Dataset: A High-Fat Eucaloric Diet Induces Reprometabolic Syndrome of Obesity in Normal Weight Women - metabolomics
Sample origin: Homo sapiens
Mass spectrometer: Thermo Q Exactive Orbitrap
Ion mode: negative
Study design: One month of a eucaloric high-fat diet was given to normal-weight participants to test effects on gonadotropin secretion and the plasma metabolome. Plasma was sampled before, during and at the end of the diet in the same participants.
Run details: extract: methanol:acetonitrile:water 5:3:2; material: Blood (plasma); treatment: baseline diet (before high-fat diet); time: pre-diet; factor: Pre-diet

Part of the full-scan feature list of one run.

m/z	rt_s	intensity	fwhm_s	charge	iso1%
139.061	242	4.8e4	25	-	-
178.950	242	3.1e4	5	-	-
111.038	242	2.7e4	3	-	-
130.050	242	2.6e4	3	-	-
295.831	242	3.8e5	11	-	-
197.903	242	9.3e4	16	-	-
256.927	242	8.9e4	19	-	-
112.998	243	2.6e4	4	-	-
131.060	244	2.7e4	4	-	-
234.865	244	2.5e4	2	-	-
118.942	244	2.5e4	6	-	-
106.048	244	2.2e4	4	-	-
341.796	244	3.9e4	16	-	-
372.809	244	3.7e4	11	-	-
317.780	245	5.2e4	8	-	-
176.894	245	3.4e4	18	-	-
136.039	245	2.3e4	4	-	-
292.837	245	1.3e5	11	-	-
218.852	245	1.2e5	12	-	-
270.943	245	7.9e4	24	-	-
204.928	245	3.2e4	6	-	-
100.925	245	3.0e4	6	-	-
154.974	245	2.5e4	3	-	-
217.854	245	3.8e5	12	-	-
285.990	245	1.6e5	10	-	-
316.779	245	1.3e5	7	-	-
296.829	245	1.2e5	11	-	-
92.032	245	9.2e4	26	-	-
83.032	245	4.5e4	25	-	-
205.926	245	3.2e4	2	-	-
299.777	245	2.9e4	4	-	-
197.885	245	2.8e4	1	-	-
215.094	245	2.8e4	6	-	-
256.946	245	2.6e4	5	-	-
214.859	246	1.9e5	11	-	-
116.924	246	1.4e5	4	-	-
242.911	246	3.7e4	20	-	-
276.880	246	3.5e4	20	-	-
146.046	246	3.1e4	8	-	-
255.100	246	2.6e4	2	-	-
